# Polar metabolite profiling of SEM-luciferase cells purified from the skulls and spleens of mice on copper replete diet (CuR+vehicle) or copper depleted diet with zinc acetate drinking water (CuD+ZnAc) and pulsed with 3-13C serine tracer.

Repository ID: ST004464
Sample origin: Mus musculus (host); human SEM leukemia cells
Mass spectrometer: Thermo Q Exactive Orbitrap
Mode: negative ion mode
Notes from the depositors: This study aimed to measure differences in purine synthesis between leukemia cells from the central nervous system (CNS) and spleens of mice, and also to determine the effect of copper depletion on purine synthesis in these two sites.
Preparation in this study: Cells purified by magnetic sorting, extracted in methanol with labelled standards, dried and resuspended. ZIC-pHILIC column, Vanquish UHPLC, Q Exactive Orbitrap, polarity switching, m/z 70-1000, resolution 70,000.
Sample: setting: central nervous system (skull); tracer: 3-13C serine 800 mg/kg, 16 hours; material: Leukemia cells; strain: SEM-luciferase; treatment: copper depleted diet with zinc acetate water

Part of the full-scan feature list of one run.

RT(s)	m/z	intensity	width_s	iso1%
380	387.019	3.7e5	36	-
380	276.073	3.3e5	15	-
380	164.028	2.6e5	11	-
380	214.036	2.6e5	7	-
381	127.004	2.1e6	9	-
381	242.177	1.4e6	63	-
381	323.044	7.6e5	17	-
381	199.025	4.3e5	39	-
381	223.046	4.1e5	33	-
381	351.075	4.0e5	17	-
381	437.075	3.4e5	10	-
381	475.090	3.1e5	10	-
381	116.935	2.7e5	8	-
382	378.135	4.4e5	14	-
382	115.040	3.2e5	36	-
382	295.068	2.4e5	10	-
382	249.026	2.2e5	10	-
383	479.086	1.6e6	26	-
383	172.958	5.4e5	17	-
383	265.148	4.7e5	63	-
383	283.069	4.5e5	18	-
383	251.078	4.2e5	40	-
383	269.132	3.7e5	71	-
383	223.025	3.5e5	21	-
383	216.979	3.2e5	13	-
383	179.035	2.9e5	9	-
383	208.047	2.8e5	17	-
383	126.986	2.7e5	21	-
383	149.034	2.7e5	7	-
383	393.093	2.4e5	15	-
385	293.176	1.7e6	70	-
385	205.160	1.3e6	61	-
385	135.045	1.1e6	36	-
385	474.088	7.8e5	14	-
385	394.987	6.4e5	16	-
385	523.075	6.0e5	21	-
385	261.981	5.7e5	25	-
385	196.062	5.6e5	15	-
385	364.054	5.6e5	46	-
385	235.046	5.5e5	17	-
385	197.977	5.4e5	29	-
385	298.157	4.9e5	54	-
385	98.025	4.2e5	87	-
385	226.039	4.1e5	24	-
385	369.100	4.0e5	14	-
385	341.197	3.6e5	23	-
385	125.007	2.9e5	8	-
385	297.244	2.9e5	44	-
385	233.067	2.3e5	21	-
385	98.743	2.2e5	25	-
386	326.189	1.9e6	64	-
386	170.994	9.6e5	17	-
386	349.059	7.2e5	20	-
386	194.991	6.6e5	37	-
386	183.013	5.4e5	49	-
386	143.072	3.4e5	43	-
386	549.987	3.4e5	20	-
387	305.052	1.1e6	47	-
387	136.041	7.9e5	137	-
387	137.941	7.0e5	60	-
387	575.108	6.1e5	17	-
387	848.607	4.4e5	40	-
387	118.015	3.1e5	34	-
387	319.021	2.3e5	8	-
387	91.030	2.3e5	23	-
387	132.030	2.2e5	25	-
388	291.009	1.0e6	17	-
388	85.004	7.7e5	44	-
388	229.036	4.8e5	16	-
388	163.062	4.6e5	47	-
388	325.068	3.7e5	18	-
388	415.009	3.4e5	23	-
388	206.163	3.0e5	10	-
388	205.072	2.8e5	11	-
389	297.883	1.1e6	56	-
389	131.035	1.0e6	20	-
389	257.031	9.6e5	16	-
389	217.036	6.3e5	38	-
389	222.099	4.6e5	20	-
389	451.091	4.0e5	20	-
389	183.000	3.1e5	44	-
389	327.191	2.4e5	20	-
389	220.119	2.1e5	13	-
389	160.026	2.1e5	14	-
390	382.064	1.1e6	24	-
390	165.020	5.4e5	54	-
390	260.049	5.4e5	21	-
390	197.977	5.3e5	11	-
390	143.108	4.5e5	44	-
390	146.083	4.3e5	37	-
390	145.051	3.5e5	18	-
390	334.999	3.2e5	20	-
390	129.056	3.1e5	53	-
390	351.142	3.0e5	9	-
390	197.995	2.9e5	11	-
391	312.173	1.5e6	71	-
391	336.328	1.4e6	60	-
391	331.048	7.5e5	23	-
391	244.008	7.4e5	18	-
391	227.202	5.3e5	66	-
391	405.049	4.1e5	23	-
391	248.080	3.4e5	17	-
391	342.045	3.1e5	20	-
391	217.987	3.0e5	33	-
391	195.030	2.8e5	9	-
391	159.067	2.6e5	14	-
391	477.163	2.5e5	7	-
393	361.079	8.9e5	29	-
393	505.065	5.1e5	21	-
393	173.046	2.7e5	18	-
393	849.610	2.5e5	10	-
393	167.989	2.5e5	9	-
394	820.575	5.6e5	52	-
394	846.592	3.9e5	56	-
394	404.046	3.7e5	31	-
394	386.035	3.2e5	36	-
394	189.052	3.1e5	28	-
394	251.998	3.0e5	14	-
394	231.983	2.7e5	9	-
394	389.054	2.5e5	12	-
394	221.155	2.5e5	8	-
394	383.067	2.0e5	9	-
395	283.265	2.7e6	68	-
395	297.154	2.4e6	66	-
395	405.086	8.3e5	18	-
395	130.999	3.2e5	56	-
395	236.106	2.5e5	8	-
395	184.979	2.2e5	14	-
396	383.115	3.2e6	18	25
396	151.997	1.0e6	28	-
396	168.984	1.0e6	62	-
396	325.998	6.6e5	16	-
396	228.000	5.9e5	33	-
396	391.089	4.2e5	34	-
396	379.089	3.4e5	41	-
396	228.161	2.5e5	10	-
396	151.002	2.0e5	10	-
397	155.000	1.3e6	8	-
397	115.077	4.0e5	64	-
397	219.969	3.6e5	22	-
397	578.931	3.5e5	9	-
397	245.115	2.7e5	13	-
397	404.089	2.6e5	9	-
397	293.140	2.3e5	6	-
397	381.990	2.1e5	7	-
398	173.093	1.1e6	17	-
398	243.063	3.5e5	15	-
398	112.004	3.2e5	13	-
398	200.021	2.7e5	22	-
399	408.060	5.9e5	22	-
399	129.092	2.1e5	18	-
401	111.020	2.1e6	16	-
401	152.981	8.8e5	37	-
401	229.977	8.6e5	86	-
401	253.093	6.2e5	18	-
401	313.165	4.0e5	68	-
401	213.002	3.7e5	33	-
401	373.023	3.3e5	17	-
401	389.074	3.3e5	20	-
401	257.996	2.6e5	15	-
401	518.964	1.9e5	16	-
402	76.970	1.0e6	59	-
402	191.039	1.0e6	38	19
402	100.986	9.1e5	48	-
402	95.980	8.9e5	56	-
402	331.067	6.0e5	23	-
402	260.988	5.5e5	66	-
402	562.995	4.0e5	12	-
402	427.055	3.9e5	16	-
402	377.060	3.9e5	16	-
402	217.017	3.8e5	12	-
402	397.081	3.6e5	6	-
402	410.048	3.2e5	21	-
402	821.577	2.9e5	33	-
403	359.049	1.7e6	14	13
403	135.945	1.5e6	63	-
403	135.986	4.2e5	51	-
403	337.332	4.2e5	58	-
403	367.007	2.2e5	13	-
404	295.886	1.5e6	56	-
404	351.075	1.0e6	15	-
404	809.125	3.8e5	23	-
404	80.012	3.7e5	38	-
404	136.994	3.6e5	22	-
404	212.018	3.6e5	29	-
404	168.018	3.5e5	16	-
404	237.077	2.9e5	22	-
404	212.057	2.3e5	6	-
404	169.008	1.9e5	14	-
405	164.039	1.8e6	16	-
405	148.033	1.1e6	117	-
405	379.070	9.7e5	10	-
405	395.065	9.1e5	16	-
405	173.082	7.3e5	17	-
405	199.171	5.7e5	54	-
405	129.031	4.9e5	93	-
405	255.033	4.1e5	18	-
405	455.082	3.7e5	14	-
405	171.103	3.4e5	58	-
405	267.073	3.3e5	9	-
405	350.079	3.3e5	8	-
405	144.002	3.2e5	25	-
405	394.069	2.9e5	8	-
405	247.995	2.8e5	15	-
406	277.038	9.5e5	17	-
406	433.080	9.5e5	15	-
406	284.268	5.7e5	54	-
406	96.978	5.4e5	58	-
406	163.077	4.8e5	59	-
406	366.058	3.4e5	9	-
406	125.002	2.2e5	13	-
408	362.042	1.8e6	29	-
408	122.991	1.7e6	66	-
408	349.015	1.0e6	20	-
408	366.074	7.6e5	16	-
408	201.052	4.3e5	15	-
408	263.041	3.3e5	37	-
408	414.541	2.8e5	17	-
408	289.057	2.5e5	17	-
409	403.557	2.2e6	22	37
409	80.965	1.9e6	54	-
409	331.054	8.3e5	14	-
409	199.991	6.6e5	59	-
409	107.992	5.7e5	60	-
409	353.037	4.5e5	24	-
409	198.005	3.5e5	41	-
409	100.988	3.4e5	44	-
409	237.125	3.2e5	54	-
410	102.056	2.4e6	12	-
410	254.698	1.2e6	20	-
410	141.020	9.1e5	15	-
410	166.015	4.5e5	89	-
410	563.950	3.7e5	25	-
410	382.552	2.6e5	12	-
411	258.023	1.1e6	20	-
411	808.124	9.8e5	21	-
411	413.073	7.4e5	13	-
411	323.079	7.3e5	25	-
411	369.086	5.8e5	13	-
411	383.065	4.9e5	29	-
411	101.036	3.0e5	28	-
411	393.535	2.8e5	8	-
412	367.070	3.1e6	21	-
412	365.054	1.7e6	38	-
412	267.026	1.3e6	22	-
412	104.007	1.0e6	24	-
412	185.969	9.4e5	24	-
412	135.024	8.7e5	15	-
412	437.072	8.0e5	24	-
412	162.041	6.9e5	55	-
412	305.024	5.7e5	17	-
412	340.079	5.1e5	20	-
412	315.034	4.5e5	15	-
412	403.029	3.9e5	21	-
412	161.046	3.3e5	15	-
412	105.008	3.3e5	17	-
412	536.046	3.2e5	23	-
412	236.106	3.1e5	17	-
412	528.999	3.1e5	8	-
412	126.968	2.9e5	18	-
412	341.197	2.9e5	8	-
413	102.056	2.8e6	8	-
413	110.991	2.6e6	64	-
413	338.078	1.2e6	17	-
413	563.043	1.1e6	13	-
413	154.963	7.7e5	24	-
413	138.968	7.1e5	21	-
413	124.994	4.7e5	63	-
413	377.035	4.6e5	22	-
413	294.180	3.8e5	33	-
413	281.249	3.6e5	60	-
413	84.009	3.4e5	47	-
413	221.155	3.0e5	9	-
413	350.054	2.7e5	12	-
413	395.046	2.7e5	15	-
414	327.058	3.0e6	31	-
414	336.063	2.4e6	23	-
414	135.034	1.2e6	24	-
414	431.058	9.1e5	17	-
414	293.069	5.1e5	16	-
414	369.014	4.8e5	26	-
414	359.024	4.1e5	21	-
414	567.050	3.7e5	9	-
414	585.025	3.7e5	9	-
414	481.024	3.5e5	9	-
414	509.018	3.1e5	13	-
414	142.963	2.9e5	12	-
414	531.000	2.5e5	17	-
416	381.049	2.6e6	22	14
416	135.025	1.6e6	12	-
416	107.036	1.5e6	7	-
416	189.022	1.4e6	6	-
416	338.974	1.4e6	23	-
416	491.095	1.0e6	14	-
416	184.961	9.4e5	18	-
416	229.959	8.8e5	25	-
416	380.065	8.7e5	12	-
416	106.041	8.6e5	7	-
416	272.022	7.6e5	17	-
416	341.019	7.6e5	16	-
416	380.053	7.3e5	23	-
416	132.057	7.1e5	5	-
416	641.018	6.5e5	23	-
416	185.007	6.0e5	15	-
416	226.182	4.5e5	56	-
416	503.006	4.2e5	16	-
416	74.007	4.0e5	18	-
416	351.056	3.9e5	21	-
416	98.490	3.6e5	28	-
416	458.069	3.4e5	22	-
416	457.053	3.3e5	8	-
416	373.063	3.1e5	21	-
416	459.053	3.0e5	12	-
416	148.052	2.9e5	8	-
416	227.005	2.7e5	9	-
416	308.990	2.6e5	12	-
416	78.959	2.6e5	28	-
416	606.975	2.5e5	7	-
416	82.030	2.3e5	12	-
416	303.059	2.0e5	9	-
417	339.075	3.7e6	28	-
417	263.058	1.8e6	26	-
417	349.040	1.5e6	20	-
417	244.028	8.5e5	31	-
417	352.058	5.7e5	36	-
417	299.063	5.3e5	13	-
417	467.086	3.5e5	13	-
417	241.218	2.1e5	10	-
418	365.994	3.0e6	25	19
418	353.054	2.4e6	30	-
418	117.019	2.1e6	41	-
418	249.043	9.3e5	22	-
418	291.053	7.4e5	38	-
418	403.063	7.1e5	17	-
418	86.025	6.0e5	62	-
418	376.051	5.5e5	28	-
418	513.076	4.9e5	17	-
418	342.981	4.6e5	21	-
418	200.986	3.5e5	74	-
418	790.941	3.3e5	18	-
418	185.046	2.9e5	15	-
419	308.067	2.9e6	30	-
419	157.012	1.6e6	20	-
419	88.004	1.1e6	84	-
419	221.082	7.0e5	78	-
419	163.018	6.6e5	16	-
419	329.073	4.0e5	12	-
419	233.048	3.0e5	8	-
419	203.037	2.5e5	13	-
420	134.988	5.3e5	21	-
420	449.075	4.8e5	36	-
420	128.010	3.8e5	10	-
420	199.025	2.6e5	7	-
421	348.056	5.9e5	18	-
421	313.024	4.1e5	24	-
422	134.048	8.1e5	79	-
422	128.983	7.8e5	21	-
424	328.061	3.9e5	26	-
424	219.015	3.3e5	10	-
424	136.994	2.8e5	13	-
424	183.000	2.0e5	6	-
425	353.091	6.4e5	23	-
425	163.032	6.4e5	6	-
426	248.974	2.2e6	156	-
426	141.020	7.1e5	16	-
426	307.067	3.9e5	13	-
426	115.077	3.9e5	17	-
426	331.029	3.7e5	28	-
426	279.070	3.2e5	17	-
426	131.024	3.1e5	20	-
426	153.031	2.6e5	10	-
427	338.062	1.0e6	26	-
427	325.096	6.6e5	15	-
427	226.040	4.5e5	14	-
427	357.069	3.4e5	33	-
427	140.036	2.7e5	12	-
427	134.989	2.7e5	12	-
427	373.079	2.6e5	9	-
428	380.065	1.5e6	9	-
428	88.041	1.2e6	33	-
428	189.022	1.1e6	6	-
428	166.055	1.1e6	16	-
428	133.015	1.1e6	70	-
428	362.055	8.0e5	33	-
428	341.976	7.6e5	10	-
428	198.986	5.3e5	76	-
428	382.052	4.5e5	7	-
428	171.007	4.0e5	26	-
428	354.058	3.6e5	12	-
428	101.036	2.2e5	8	-
429	132.868	1.2e6	8	-
429	163.018	5.8e5	13	-
429	361.059	3.1e5	17	-
429	250.029	2.5e5	8	-
429	156.968	2.4e5	5	-
429	161.027	2.1e5	12	-
431	247.995	5.5e5	15	-
431	290.993	4.2e5	35	-
431	128.010	2.9e5	14	-
431	200.998	2.7e5	16	-
